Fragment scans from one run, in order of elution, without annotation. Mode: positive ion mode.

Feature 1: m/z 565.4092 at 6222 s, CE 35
{"peakList": [[185.0691, 143], [209.0355, 142], [211.1860, 132], [221.1892, 394], [247.2891, 153], [301.2358, 142], [311.2935, 164], [355.4049, 141], [357.3124, 338], [385.4570, 262], [407.4305, 193], [443.5433, 130], [459.5634, 161], [473.3950, 999], [474.3987, 396], [507.2056, 145], [508.3948, 269], [509.4289, 283], [510.4289, 149], [547.4993, 779], [548.4824, 431], [549.3347, 129]]}

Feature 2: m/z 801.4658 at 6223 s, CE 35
{"peakList": [[272.8910, 49], [288.2947, 145], [357.3583, 109], [428.8898, 79], [475.4246, 61], [491.6855, 67], [507.3840, 342], [521.6140, 128], [523.4225, 999], [535.1740, 283], [559.3467, 61], [565.1939, 61], [567.5720, 49], [608.5428, 67], [716.1099, 61], [724.1147, 73], [726.5901, 55], [740.5847, 67], [755.3672, 49], [756.8753, 97], [764.7820, 85], [783.0294, 218]]}

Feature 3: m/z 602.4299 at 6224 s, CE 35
{"peakList": [[210.2134, 37], [221.2056, 65], [222.1925, 152], [223.1397, 57], [335.2476, 40], [353.4194, 52], [362.2958, 56], [380.3538, 65], [392.4793, 36], [393.4020, 72], [421.4009, 58], [443.2902, 98], [444.4525, 40], [492.7141, 39], [508.4857, 67], [509.5404, 450], [510.4550, 590], [546.5517, 44], [566.6162, 153], [582.5506, 82], [583.8655, 161], [584.5341, 999]]}

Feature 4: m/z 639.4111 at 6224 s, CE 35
{"peakList": [[533.4336, 73], [547.4494, 120], [581.5215, 999], [621.3068, 44]]}

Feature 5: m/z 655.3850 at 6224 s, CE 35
{"peakList": [[457.3790, 33], [491.3536, 63], [549.4212, 360], [550.4743, 94], [563.3629, 433], [564.4482, 113], [597.3857, 999], [598.4300, 371], [637.5214, 39]]}

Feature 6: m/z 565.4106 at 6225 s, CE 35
{"peakList": [[197.1079, 184], [207.1675, 190], [209.1537, 336], [221.1926, 611], [251.3115, 177], [259.1264, 200], [261.2689, 182], [265.2918, 188], [301.2398, 165], [311.3770, 332], [357.3558, 307], [365.3105, 191], [385.4220, 387], [473.4559, 999], [474.3455, 675], [485.5258, 164], [507.4148, 242], [508.4158, 373], [509.4313, 438], [510.4954, 345], [547.5463, 839], [548.4810, 779]]}

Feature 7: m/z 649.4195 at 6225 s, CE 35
{"peakList": [[206.9663, 393], [221.0988, 614], [254.8435, 834], [273.1258, 614], [288.2708, 450], [367.2147, 892], [405.6749, 947], [457.4094, 450], [564.3262, 779], [575.4284, 999], [581.6077, 675], [604.5960, 889], [622.3803, 557], [630.8914, 723], [631.6553, 615]]}

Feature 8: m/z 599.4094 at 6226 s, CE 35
{"peakList": [[207.1822, 36], [209.2540, 45], [221.1212, 173], [223.2382, 31], [233.2443, 33], [281.3114, 49], [299.3048, 49], [359.2664, 34], [364.3011, 43], [365.3699, 33], [377.4033, 63], [391.4631, 53], [415.3004, 33], [419.3365, 32], [441.3998, 74], [489.4780, 38], [493.4140, 36], [507.4005, 999], [563.4756, 70], [581.4691, 430]]}

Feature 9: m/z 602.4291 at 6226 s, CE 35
{"peakList": [[210.1939, 73], [221.0814, 109], [222.0214, 128], [223.2339, 114], [224.1863, 77], [234.2224, 71], [248.2275, 78], [277.2958, 64], [313.0166, 58], [362.2178, 65], [378.4241, 57], [380.3791, 79], [443.4506, 56], [496.3881, 80], [508.4623, 134], [509.4202, 627], [510.4877, 999], [546.4227, 62], [566.6384, 92], [582.5984, 102], [584.0247, 590], [584.6407, 966]]}

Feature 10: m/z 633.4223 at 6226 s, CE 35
{"peakList": [[193.1597, 102], [203.2102, 168], [221.1727, 208], [237.1698, 103], [263.0654, 66], [273.3260, 106], [286.1891, 114], [300.1915, 95], [326.3407, 113], [329.3411, 106], [335.2955, 73], [351.2446, 107], [408.3284, 70], [409.4729, 324], [435.2932, 121], [521.4507, 80], [541.3942, 160], [587.6378, 350], [597.5693, 364], [599.5256, 140], [615.5425, 999], [616.5258, 92]]}

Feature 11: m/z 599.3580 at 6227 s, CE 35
{"peakList": [[207.1975, 36], [209.1786, 48], [221.1176, 163], [233.1657, 39], [281.3022, 49], [299.2341, 48], [364.3428, 37], [373.4044, 32], [377.3320, 57], [391.4534, 56], [401.4158, 31], [415.4194, 39], [441.4647, 68], [489.4965, 39], [493.4824, 51], [507.3870, 999], [563.4286, 73], [581.5342, 423]]}

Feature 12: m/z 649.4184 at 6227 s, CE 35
{"peakList": [[221.1849, 369], [228.0640, 369], [239.1382, 403], [246.9897, 336], [276.9631, 400], [281.1324, 999], [341.2817, 401], [342.4144, 302], [355.1490, 434], [389.1871, 303], [423.5156, 468], [480.9926, 435], [517.4694, 401], [524.4365, 335], [537.4498, 335], [573.6346, 418], [591.0672, 336], [593.5684, 302], [615.5906, 336], [616.4800, 904], [618.0845, 369], [631.5391, 867]]}

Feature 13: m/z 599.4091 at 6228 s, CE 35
{"peakList": [[207.2131, 38], [209.1435, 46], [221.1754, 164], [281.3129, 48], [299.3052, 37], [364.3483, 43], [377.3317, 45], [391.4351, 43], [415.4026, 38], [441.3452, 67], [489.4166, 37], [493.4517, 43], [507.4268, 999], [563.5275, 69], [581.5658, 382]]}

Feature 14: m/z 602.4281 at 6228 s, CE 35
{"peakList": [[207.0543, 42], [221.2019, 100], [222.1223, 77], [302.3629, 37], [345.7618, 38], [361.7285, 58], [366.3679, 51], [379.3917, 61], [380.3964, 43], [393.4289, 51], [420.4932, 43], [443.4898, 54], [444.4395, 81], [508.7883, 97], [509.4869, 340], [510.5027, 851], [528.6761, 47], [546.5744, 51], [566.5540, 196], [582.4393, 38], [583.9196, 294], [584.6309, 999]]}

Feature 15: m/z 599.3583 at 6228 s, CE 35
{"peakList": [[203.1654, 32], [207.1875, 32], [209.2293, 41], [221.1028, 157], [233.2041, 31], [237.2465, 33], [281.2587, 44], [299.2522, 54], [359.3253, 32], [364.3131, 43], [365.3319, 35], [373.4230, 38], [377.3552, 55], [391.4440, 53], [441.4306, 65], [489.4454, 40], [493.5138, 45], [507.4092, 999], [563.4933, 78], [581.4955, 416]]}

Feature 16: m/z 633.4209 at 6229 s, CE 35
{"peakList": [[221.1283, 401], [237.2767, 116], [271.2365, 192], [286.1469, 382], [301.2639, 139], [353.2676, 120], [359.2828, 107], [389.4500, 120], [409.2482, 254], [450.9634, 101], [453.2224, 134], [481.4297, 160], [541.7092, 110], [555.3576, 229], [569.6248, 207], [579.3588, 115], [583.5966, 163], [587.4649, 586], [597.4372, 224], [600.9332, 112], [614.8282, 307], [615.5322, 999]]}

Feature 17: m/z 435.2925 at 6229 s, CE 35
{"peakList": [[129.0992, 151], [173.1213, 174], [183.1189, 151], [186.2033, 312], [194.7975, 209], [223.0325, 233], [271.1708, 324], [275.3466, 278], [297.1443, 255], [305.3161, 231], [323.2872, 196], [327.3382, 152], [337.1514, 185], [351.4359, 174], [353.2317, 209], [365.1174, 162], [377.3442, 486], [393.1925, 244], [399.3513, 358], [417.4322, 999], [418.3253, 278], [421.5159, 176]]}

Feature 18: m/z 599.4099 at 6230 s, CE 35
{"peakList": [[209.2357, 40], [221.1637, 151], [233.2147, 31], [281.2958, 46], [299.2908, 32], [364.3420, 35], [377.3688, 44], [391.3730, 48], [415.4002, 31], [441.4582, 64], [489.4745, 38], [493.4384, 41], [507.4064, 999], [563.4797, 70], [581.4935, 366]]}

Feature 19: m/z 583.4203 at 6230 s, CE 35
{"peakList": [[207.1825, 70], [209.2124, 57], [221.0823, 232], [247.2027, 75], [261.2066, 63], [275.3088, 64], [283.2260, 54], [287.2403, 58], [301.3254, 81], [329.2979, 52], [357.3566, 74], [375.4039, 160], [379.3959, 57], [385.4244, 53], [403.4949, 111], [425.5155, 52], [490.4252, 131], [491.4245, 448], [509.5151, 79], [547.5174, 147], [564.4337, 123], [565.5488, 999]]}

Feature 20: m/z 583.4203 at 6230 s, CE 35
{"peakList": [[197.2282, 44], [203.0998, 50], [207.1801, 58], [209.2357, 41], [221.1597, 161], [247.2381, 57], [312.3873, 42], [357.3445, 75], [366.2995, 64], [371.3879, 41], [377.3247, 69], [379.2863, 49], [385.3021, 56], [425.4163, 42], [427.4171, 45], [491.4445, 307], [492.4790, 121], [509.4976, 101], [527.4818, 74], [547.6100, 105], [565.4678, 999], [566.4818, 476]]}

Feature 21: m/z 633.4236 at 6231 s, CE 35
{"peakList": [[183.2062, 68], [221.1974, 238], [241.0349, 68], [243.2177, 73], [263.2014, 228], [265.1423, 101], [275.1539, 73], [287.2959, 146], [312.0784, 112], [331.1982, 82], [345.3267, 87], [359.2170, 68], [365.3680, 77], [379.2703, 79], [409.1499, 68], [539.4691, 68], [541.5594, 160], [563.1851, 73], [587.6037, 533], [597.6188, 231], [600.4615, 150], [615.4337, 999]]}

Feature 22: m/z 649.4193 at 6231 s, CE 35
{"peakList": [[181.0741, 316], [221.0695, 257], [277.1429, 218], [294.9825, 257], [315.2242, 163], [320.1648, 222], [340.4141, 334], [341.2064, 317], [384.9454, 179], [476.5201, 394], [479.5687, 139], [523.5482, 198], [539.4914, 166], [588.8203, 107], [589.5538, 159], [616.4124, 223], [630.7289, 179], [631.4954, 999]]}

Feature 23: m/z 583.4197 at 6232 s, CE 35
{"peakList": [[207.1690, 66], [209.1657, 66], [221.1482, 187], [235.1413, 45], [247.2349, 75], [283.2510, 64], [301.2704, 64], [349.4203, 55], [357.3535, 79], [375.3489, 150], [377.3585, 48], [379.4020, 55], [403.3617, 117], [423.3264, 50], [425.4520, 55], [490.5038, 145], [491.4464, 466], [509.4716, 70], [527.6356, 52], [547.4834, 145], [564.5387, 116], [565.4730, 999]]}

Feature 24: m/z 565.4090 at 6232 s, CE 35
{"peakList": [[181.1015, 133], [207.1693, 102], [209.1911, 165], [221.2062, 386], [223.1566, 105], [235.2567, 110], [265.1337, 122], [277.2159, 102], [287.2577, 111], [299.3096, 112], [301.3027, 121], [311.3397, 141], [315.2684, 109], [357.3955, 270], [371.4132, 114], [385.3484, 290], [407.4938, 117], [459.5084, 109], [473.3779, 999], [485.4140, 112], [509.4986, 302], [547.5009, 711]]}

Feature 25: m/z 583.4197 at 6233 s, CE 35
{"peakList": [[207.2223, 97], [209.1522, 43], [221.1329, 132], [247.2010, 67], [287.1485, 60], [301.3110, 58], [349.2535, 47], [357.3973, 71], [371.3140, 38], [375.3074, 132], [376.4265, 43], [385.3428, 47], [389.3987, 37], [425.4803, 49], [491.5651, 262], [492.5344, 88], [509.4767, 91], [527.5343, 68], [547.5351, 83], [548.4075, 40], [565.4993, 999], [566.5447, 361]]}

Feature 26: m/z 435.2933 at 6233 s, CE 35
{"peakList": [[186.2247, 180], [223.0129, 293], [233.0126, 447], [238.8783, 132], [245.2247, 249], [255.2893, 228], [293.2093, 195], [297.2259, 165], [299.3491, 132], [300.3663, 390], [335.2422, 212], [351.6534, 154], [357.7615, 164], [375.3575, 148], [391.3949, 118], [417.4025, 999]]}

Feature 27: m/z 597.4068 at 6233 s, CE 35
{"peakList": [[315.3201, 481], [343.3818, 302], [345.1868, 271], [363.4186, 369], [561.5102, 999], [579.8008, 404]]}

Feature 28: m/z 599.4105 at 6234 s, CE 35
{"peakList": [[209.2296, 44], [221.1056, 150], [233.1209, 37], [247.2042, 41], [281.2864, 45], [299.2378, 41], [359.4163, 45], [364.3661, 53], [365.3962, 37], [373.3999, 41], [377.3063, 90], [391.3180, 75], [415.2839, 36], [441.3463, 77], [489.4214, 34], [493.4527, 55], [507.4102, 999], [508.4599, 47], [525.5474, 38], [563.4313, 116], [581.4515, 801], [582.4898, 160]]}

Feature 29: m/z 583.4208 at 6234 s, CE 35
{"peakList": [[203.1354, 55], [207.1622, 71], [209.1701, 76], [221.1453, 190], [235.1723, 47], [247.2072, 50], [275.2950, 51], [283.2758, 46], [287.3096, 53], [301.3683, 68], [357.4277, 92], [375.3775, 141], [379.4197, 56], [385.3760, 72], [403.3287, 97], [490.3927, 140], [491.4529, 454], [509.3640, 85], [527.4393, 80], [547.4744, 162], [564.6796, 146], [565.4908, 999]]}

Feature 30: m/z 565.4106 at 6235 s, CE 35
{"peakList": [[197.0193, 109], [207.1572, 102], [209.1636, 143], [221.1034, 394], [235.2707, 97], [247.2390, 143], [261.2183, 98], [263.2560, 110], [277.2430, 124], [301.3445, 107], [311.3626, 155], [315.2690, 109], [331.3748, 101], [357.2744, 313], [385.4133, 278], [407.4741, 169], [459.4760, 117], [473.4316, 999], [485.5020, 101], [491.4638, 107], [509.3643, 279], [547.4602, 822]]}

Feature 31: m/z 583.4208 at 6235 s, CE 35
{"peakList": [[207.2310, 49], [209.2486, 48], [221.2009, 154], [247.1961, 52], [261.1552, 45], [277.2070, 51], [283.2986, 48], [301.2715, 62], [357.2935, 76], [373.3916, 44], [375.3328, 149], [376.3422, 44], [385.3790, 58], [403.4568, 106], [404.4579, 45], [491.3464, 272], [492.4937, 78], [509.4423, 55], [527.5236, 57], [547.4211, 115], [565.4870, 999], [566.6032, 378]]}

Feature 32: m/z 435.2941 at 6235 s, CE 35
{"peakList": [[147.1004, 248], [159.8306, 147], [214.9764, 210], [239.1632, 219], [249.2614, 146], [255.1332, 195], [275.0886, 161], [277.3163, 157], [284.0287, 172], [285.0807, 173], [295.1541, 217], [299.6742, 389], [326.3531, 315], [331.2689, 187], [352.9434, 157], [377.3296, 126], [379.3095, 206], [390.3391, 141], [399.4929, 126], [404.4100, 157], [417.3543, 999], [418.1421, 233]]}

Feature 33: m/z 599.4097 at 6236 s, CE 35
{"peakList": [[209.2104, 51], [221.1259, 170], [233.2174, 33], [247.2622, 35], [281.3018, 45], [299.2639, 48], [359.3738, 48], [364.3688, 46], [365.3997, 40], [373.2977, 42], [377.3359, 80], [391.4618, 57], [415.4175, 35], [441.3459, 73], [489.4731, 35], [493.5299, 46], [507.4207, 999], [508.5240, 54], [525.4684, 34], [563.4808, 139], [581.4751, 776], [582.5572, 151]]}

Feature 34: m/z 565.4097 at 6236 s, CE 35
{"peakList": [[181.1195, 122], [209.2093, 127], [221.1372, 450], [223.2184, 176], [235.1888, 132], [247.2100, 124], [261.3275, 123], [263.1672, 117], [277.3402, 123], [299.2160, 130], [311.1898, 146], [315.3266, 120], [331.3836, 148], [357.3942, 318], [371.4010, 134], [379.2972, 119], [385.4068, 328], [407.4348, 183], [459.4252, 115], [473.4760, 999], [509.4818, 333], [547.4456, 806]]}

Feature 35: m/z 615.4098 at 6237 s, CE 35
{"peakList": [[183.1078, 156], [197.0817, 155], [220.9164, 111], [222.1731, 112], [243.1116, 96], [274.0452, 157], [275.2522, 144], [335.3336, 129], [362.3137, 88], [377.8008, 182], [379.6891, 93], [390.4160, 117], [391.4319, 93], [409.3109, 104], [442.4673, 96], [524.3492, 745], [525.4538, 734], [537.4658, 96], [556.9131, 86], [581.4650, 344], [598.4135, 428], [599.5281, 999]]}

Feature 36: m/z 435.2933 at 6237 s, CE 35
{"peakList": [[151.9756, 349], [186.2303, 430], [201.1699, 344], [203.1364, 244], [221.0513, 309], [232.9869, 376], [234.1549, 597], [237.1943, 278], [239.1672, 676], [270.9630, 343], [275.0631, 381], [281.3402, 277], [313.1214, 343], [325.2880, 318], [326.3228, 321], [389.4116, 782], [393.1395, 999], [405.7282, 342], [407.6591, 348], [416.4861, 717], [419.2256, 309], [421.4617, 309]]}

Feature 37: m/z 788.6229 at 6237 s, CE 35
{"peakList": [[230.7433, 85], [288.8699, 152], [291.0232, 78], [346.9555, 109], [348.9520, 58], [367.3350, 53], [397.4030, 35], [407.0483, 36], [425.2783, 50], [463.1815, 47], [507.3452, 85], [509.4260, 480], [510.3942, 62], [519.5723, 201], [520.4880, 81], [521.5155, 82], [771.1293, 999]]}

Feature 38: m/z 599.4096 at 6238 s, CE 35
{"peakList": [[207.1043, 43], [209.2217, 61], [221.0652, 178], [233.1754, 41], [247.1734, 35], [281.2454, 50], [299.2953, 55], [359.2752, 50], [364.3935, 46], [365.3259, 39], [377.3460, 81], [391.4332, 68], [401.3867, 42], [441.4901, 109], [489.4829, 42], [493.4568, 41], [507.4521, 999], [508.4013, 78], [525.4308, 38], [563.4735, 141], [581.4876, 890], [582.5701, 206]]}

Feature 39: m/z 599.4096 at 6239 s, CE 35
{"peakList": [[209.2013, 30], [210.1929, 33], [221.1820, 107], [222.1539, 69], [300.3127, 35], [352.3716, 31], [365.4249, 48], [366.3640, 33], [378.3336, 46], [379.4197, 53], [393.4753, 43], [402.4616, 32], [442.2576, 48], [443.4691, 47], [495.5536, 40], [507.5583, 47], [508.5430, 379], [509.4525, 779], [521.4525, 35], [527.5714, 41], [565.5855, 154], [583.4984, 999]]}

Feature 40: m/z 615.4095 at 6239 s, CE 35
{"peakList": [[209.2098, 68], [211.0885, 58], [221.0380, 283], [222.1944, 103], [233.1560, 94], [285.3448, 90], [286.2369, 392], [287.2787, 208], [299.3730, 62], [311.3101, 57], [312.2558, 118], [377.3081, 135], [378.4148, 125], [389.3954, 69], [441.5412, 58], [506.5207, 57], [523.4121, 878], [524.5140, 999], [579.4888, 58], [580.5834, 122], [597.5256, 347], [598.5528, 578]]}

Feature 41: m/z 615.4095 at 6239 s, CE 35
{"peakList": [[221.1319, 92], [235.2757, 55], [263.0993, 36], [264.0906, 35], [286.1396, 327], [287.3072, 115], [299.1418, 39], [361.2051, 37], [367.3697, 46], [379.1100, 95], [391.3068, 112], [419.3282, 33], [459.3663, 43], [506.0018, 40], [523.5049, 38], [524.3467, 192], [525.4881, 349], [545.9534, 44], [581.5443, 174], [599.5513, 999]]}

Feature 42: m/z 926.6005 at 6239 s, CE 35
{"peakList": [[379.2383, 108], [383.8028, 115], [419.7651, 62], [445.4763, 49], [515.5378, 108], [569.3575, 116], [585.6050, 999], [597.6071, 68], [697.7580, 70], [772.1028, 49], [795.0740, 95], [813.5035, 75], [818.0031, 135], [835.8817, 62], [865.8620, 70], [867.6635, 115], [869.8791, 75], [879.7335, 85]]}

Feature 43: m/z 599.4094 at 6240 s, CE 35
{"peakList": [[207.1902, 49], [210.2017, 35], [221.1602, 88], [222.2162, 99], [223.1796, 43], [282.3244, 35], [352.3385, 35], [353.4365, 36], [365.3974, 43], [366.4098, 64], [378.3246, 57], [379.4340, 61], [393.3985, 49], [443.3964, 38], [495.4088, 54], [507.3491, 42], [508.6529, 449], [509.4776, 566], [521.5096, 37], [527.4219, 39], [565.5069, 135], [583.4935, 999]]}

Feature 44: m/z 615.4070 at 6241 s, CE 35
{"peakList": [[207.2325, 42], [221.1827, 195], [233.2395, 61], [235.1978, 40], [271.3286, 45], [285.1681, 66], [286.3011, 257], [287.2888, 49], [297.1760, 48], [299.3474, 45], [312.2539, 71], [313.2805, 44], [315.2966, 42], [359.3807, 41], [377.3762, 139], [389.3372, 87], [407.3342, 51], [441.3355, 52], [523.4106, 999], [579.5428, 81], [596.3853, 60], [597.5278, 591]]}

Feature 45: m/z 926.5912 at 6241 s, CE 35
{"peakList": [[341.2624, 188], [468.7697, 303], [491.1812, 190], [493.5996, 146], [511.3852, 146], [567.7101, 377], [585.6138, 999], [597.3640, 204], [646.9139, 360], [680.9755, 77], [836.2536, 118], [853.9449, 90], [865.9122, 262], [908.6674, 174]]}

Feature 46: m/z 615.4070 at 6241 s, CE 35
{"peakList": [[193.0506, 208], [197.1367, 182], [221.0482, 478], [247.2812, 120], [260.1379, 120], [286.3080, 410], [287.3511, 280], [299.3362, 155], [311.6938, 120], [352.2350, 124], [377.2736, 210], [378.4377, 243], [389.3305, 303], [391.3660, 147], [453.3772, 156], [523.4249, 999], [524.4286, 944], [537.4330, 162], [557.5470, 131], [580.4992, 240], [597.5604, 747], [598.5710, 630]]}

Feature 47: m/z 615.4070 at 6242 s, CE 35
{"peakList": [[209.2664, 156], [246.1581, 189], [271.1840, 405], [286.3080, 803], [297.1817, 173], [299.3253, 171], [307.2339, 196], [341.2637, 189], [351.3368, 321], [353.4054, 139], [374.1948, 191], [390.4811, 191], [450.7504, 189], [461.3229, 195], [488.8840, 155], [498.3643, 172], [511.2510, 195], [523.5252, 255], [524.4603, 627], [573.7145, 155], [598.5603, 999], [599.4609, 660]]}

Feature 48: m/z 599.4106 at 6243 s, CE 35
{"peakList": [[209.1760, 51], [210.1514, 53], [221.1099, 114], [222.1488, 99], [223.1307, 43], [237.2620, 41], [288.3518, 35], [365.4104, 49], [378.3954, 44], [379.2794, 55], [392.2889, 41], [393.4420, 40], [443.4464, 56], [491.5875, 38], [507.6513, 56], [508.5878, 363], [509.4402, 746], [521.4636, 66], [527.5096, 43], [545.4075, 39], [565.5912, 149], [583.4460, 999]]}

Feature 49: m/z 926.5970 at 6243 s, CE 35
{"peakList": [[448.5365, 367], [515.6703, 455], [585.6902, 999], [612.4351, 368], [809.7718, 935], [879.3276, 367], [881.6018, 498]]}

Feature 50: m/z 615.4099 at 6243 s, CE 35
{"peakList": [[237.2889, 39], [285.1854, 30], [377.4146, 30], [523.4621, 175], [537.4230, 85], [565.4362, 38], [597.3958, 999]]}

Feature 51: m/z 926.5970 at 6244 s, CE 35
{"peakList": [[267.2429, 69], [297.2147, 49], [311.1631, 69], [335.1754, 150], [369.2603, 64], [484.7670, 70], [487.3569, 54], [511.6572, 69], [567.6169, 147], [568.5536, 65], [585.5067, 999], [586.6777, 222], [623.3797, 59], [647.6516, 69], [683.2607, 69], [699.7493, 54], [708.7271, 34], [730.8510, 69], [793.3335, 66], [824.2068, 133], [866.8867, 76], [909.1082, 54]]}

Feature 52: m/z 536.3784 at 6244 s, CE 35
{"peakList": [[393.2660, 142], [405.3579, 44], [410.7266, 75], [487.3939, 207], [505.0372, 999]]}

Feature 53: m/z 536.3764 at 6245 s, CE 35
{"peakList": [[393.2520, 205], [405.4046, 54], [410.8176, 97], [487.3430, 244], [504.5186, 228], [505.2183, 999]]}

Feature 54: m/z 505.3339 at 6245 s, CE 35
{"peakList": [[149.1140, 99], [189.0650, 58], [215.2009, 43], [217.1500, 79], [253.1780, 49], [269.2255, 233], [271.1390, 67], [281.2782, 40], [283.2189, 70], [295.1752, 50], [323.2073, 213], [325.3484, 40], [387.3752, 67], [389.3556, 120], [391.3282, 41], [393.2428, 140], [403.3742, 49], [405.2771, 322], [413.3047, 39], [431.3086, 53], [469.4634, 141], [487.3760, 999]]}

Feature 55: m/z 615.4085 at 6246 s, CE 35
{"peakList": [[221.0350, 64], [286.3378, 66], [377.2582, 40], [523.4532, 202], [537.3966, 67], [565.3607, 32], [597.3958, 999]]}

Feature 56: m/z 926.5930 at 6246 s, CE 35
{"peakList": [[335.3182, 90], [377.3741, 103], [385.1141, 108], [516.7699, 86], [529.5935, 79], [542.7614, 67], [567.5461, 73], [585.6198, 999], [586.5439, 116], [712.6519, 56], [730.4144, 44], [755.7259, 56], [861.1385, 49], [869.6762, 91], [885.8635, 55], [909.6432, 88]]}

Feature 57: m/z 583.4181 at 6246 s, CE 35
{"peakList": [[213.2477, 41], [307.3455, 38], [309.2812, 51], [335.3527, 45], [337.3477, 46], [355.4244, 40], [395.3966, 44], [404.3907, 46], [461.5124, 66], [473.4668, 47], [475.5501, 192], [487.5907, 68], [489.4239, 42], [493.5080, 407], [501.5092, 51], [511.5059, 197], [515.5296, 46], [529.5695, 60], [548.3829, 39], [549.5928, 72], [566.5023, 541], [567.5281, 999]]}

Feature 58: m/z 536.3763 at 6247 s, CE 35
{"peakList": [[393.2103, 197], [405.2834, 63], [410.9789, 47], [487.2413, 234], [504.4930, 154], [505.2048, 999]]}

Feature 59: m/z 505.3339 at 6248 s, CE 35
{"peakList": [[149.0690, 111], [217.0734, 55], [253.2688, 37], [265.2183, 38], [269.2514, 135], [271.2134, 62], [283.1121, 47], [297.2660, 56], [323.2968, 168], [325.3239, 62], [337.3251, 58], [365.3107, 44], [387.3707, 72], [389.2955, 129], [391.3346, 36], [393.2669, 190], [403.4520, 42], [405.3249, 310], [423.4611, 34], [431.4305, 36], [469.3368, 155], [487.3827, 999]]}

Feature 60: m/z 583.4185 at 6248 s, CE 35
{"peakList": [[213.2246, 34], [309.3297, 51], [327.2350, 38], [333.4126, 38], [335.3246, 41], [341.4159, 37], [395.4311, 41], [404.4223, 36], [447.5402, 38], [461.5408, 67], [473.4697, 58], [475.4461, 181], [487.4476, 77], [489.5226, 48], [493.4554, 447], [501.5276, 59], [511.5969, 199], [515.4943, 55], [529.7129, 39], [549.5429, 83], [566.4958, 366], [567.5101, 999]]}

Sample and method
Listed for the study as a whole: Petroselinum crispum, blank sample
Acquired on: LTQ-FT (Thermo Fisher Scientific)
Run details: treatment: cultivation shelf grown, 15N labeled; organism: Petroselinum crispum; tissue: shoot; cultivar: Paramount
Title: LC-MS analysis of parsley
